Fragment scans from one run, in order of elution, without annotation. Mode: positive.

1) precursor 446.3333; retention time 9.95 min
strong (>30%): 136.075 149.094 165.088 165.054
medium (5-30%): 182.082 123.043 137.078 205.123 147.040 203.106

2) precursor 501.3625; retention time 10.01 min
strong (>30%): 501.357 499.373
medium (5-30%): 145.101
weak (<5%): 327.224 185.013 143.056

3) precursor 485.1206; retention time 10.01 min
strong (>30%): 321.275 482.361 482.391 229.115 225.047 165.092 299.060 483.349 145.102 358.305

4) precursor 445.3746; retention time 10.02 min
strong (>30%): 165.091
medium (5-30%): 203.106 166.094 137.096
weak (<5%): 177.091 189.090 191.107 204.111 149.094 231.138

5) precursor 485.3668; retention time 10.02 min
strong (>30%): 485.362
weak (<5%): 321.273 165.090 482.366 225.040 227.039 187.037 224.067 149.093 300.062

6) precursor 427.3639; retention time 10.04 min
strong (>30%): 165.090 203.107
medium (5-30%): 189.090 204.110 217.119 231.139 149.095 177.090 191.106 137.096

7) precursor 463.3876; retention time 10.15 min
strong (>30%): 205.123 165.091 166.097
medium (5-30%): 149.095 178.096 203.105 164.085 206.126 444.359 137.097

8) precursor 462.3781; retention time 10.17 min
strong (>30%): 205.122 165.091
medium (5-30%): 166.097 203.108 206.129 149.096 178.097
weak (<5%): 444.365 187.109 190.099

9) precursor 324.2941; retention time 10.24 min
strong (>30%): 292.264
medium (5-30%): 110.060 264.262 293.264 186.224 274.253 303.670 94.070 207.060 134.100

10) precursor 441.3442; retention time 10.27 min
strong (>30%): 189.163 203.179 151.076
medium (5-30%): 165.090 191.177 201.162 147.116 175.147 161.133 119.085

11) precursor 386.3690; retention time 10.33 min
strong (>30%): 270.278 252.269
medium (5-30%): 116.105 368.347 240.265 253.277 271.278 123.111 369.363 119.089

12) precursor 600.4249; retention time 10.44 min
strong (>30%): 221.153 165.090 145.099 303.198 157.100 203.141 233.153 159.117 185.132 352.238

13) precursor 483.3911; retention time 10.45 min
strong (>30%): 481.365
medium (5-30%): 480.409 425.376 207.173 187.149 426.382 203.184 177.164 217.197 197.191

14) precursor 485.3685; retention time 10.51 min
strong (>30%): 483.348 321.276
medium (5-30%): 322.281 203.067 187.073 482.364 165.089 209.080 349.116 210.920

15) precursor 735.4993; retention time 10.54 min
strong (>30%): 165.085 337.205 311.181 405.294 293.185 594.481 166.086 564.533 355.270 129.069

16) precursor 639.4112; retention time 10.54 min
strong (>30%): 547.344 621.394 177.092 622.393 565.325 311.155 273.146 351.197
medium (5-30%): 341.198 261.128

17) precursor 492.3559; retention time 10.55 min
strong (>30%): 192.047
medium (5-30%): 456.332 474.344 193.047 475.344 131.084 177.089 189.159 95.085 457.353

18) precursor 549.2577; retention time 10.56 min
strong (>30%): 521.259 311.188 462.245 490.238 329.198 212.034 522.255 494.003 478.250
medium (5-30%): 547.342

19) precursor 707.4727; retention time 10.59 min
strong (>30%): 582.380 583.378
medium (5-30%): 584.396
weak (<5%): 328.155 564.361 191.111 365.270 705.449 165.092 242.132

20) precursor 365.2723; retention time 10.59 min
strong (>30%): 296.333 317.200
medium (5-30%): 299.189 297.333 282.318 281.175 318.207 296.280 273.100

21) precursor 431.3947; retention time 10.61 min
strong (>30%): 149.096 189.127
medium (5-30%): 150.098 175.110 190.130 203.144

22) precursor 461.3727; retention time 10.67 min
strong (>30%): 165.091
medium (5-30%): 191.105 205.120 149.096 203.105 137.096 166.092 219.136 164.084
weak (<5%): 229.117

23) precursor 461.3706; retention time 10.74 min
strong (>30%): 165.091
medium (5-30%): 205.121 166.096 149.095 177.092 164.083 191.106 109.100 444.359 203.106

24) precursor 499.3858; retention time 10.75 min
strong (>30%): 483.347 497.362 184.077 322.281 195.034 497.289 223.075 484.340 493.321 281.101

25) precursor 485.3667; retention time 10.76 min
strong (>30%): 321.276
medium (5-30%): 322.282 483.346
weak (<5%): 186.062 323.283 243.228

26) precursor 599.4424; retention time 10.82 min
strong (>30%): 337.205
medium (5-30%): 319.194 338.208 355.217 221.154 352.240
weak (<5%): 165.091 320.197 303.199 339.214

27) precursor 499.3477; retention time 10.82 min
strong (>30%): 499.340
weak (<5%): 497.361 481.331 109.100 175.149 203.186 201.163 143.086 176.074 483.351

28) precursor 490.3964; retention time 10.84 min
strong (>30%): 490.390
medium (5-30%): 206.082 428.350 192.046 158.058
weak (<5%): 163.149 149.096 224.087 134.060 472.325

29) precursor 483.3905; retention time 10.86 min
strong (>30%): 481.369 321.280
medium (5-30%): 384.293 165.088 209.082 141.095 481.305

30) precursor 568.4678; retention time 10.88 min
strong (>30%): 368.349 311.292
medium (5-30%): 369.355 123.116 312.298 394.365 247.092 181.098
weak (<5%): 283.263 328.326

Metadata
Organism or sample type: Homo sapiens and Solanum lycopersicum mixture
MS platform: maXis
Material: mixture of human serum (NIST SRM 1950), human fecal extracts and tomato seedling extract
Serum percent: 25
Extract: 70/30 methanol/water, SPE Oasis HLB
Title: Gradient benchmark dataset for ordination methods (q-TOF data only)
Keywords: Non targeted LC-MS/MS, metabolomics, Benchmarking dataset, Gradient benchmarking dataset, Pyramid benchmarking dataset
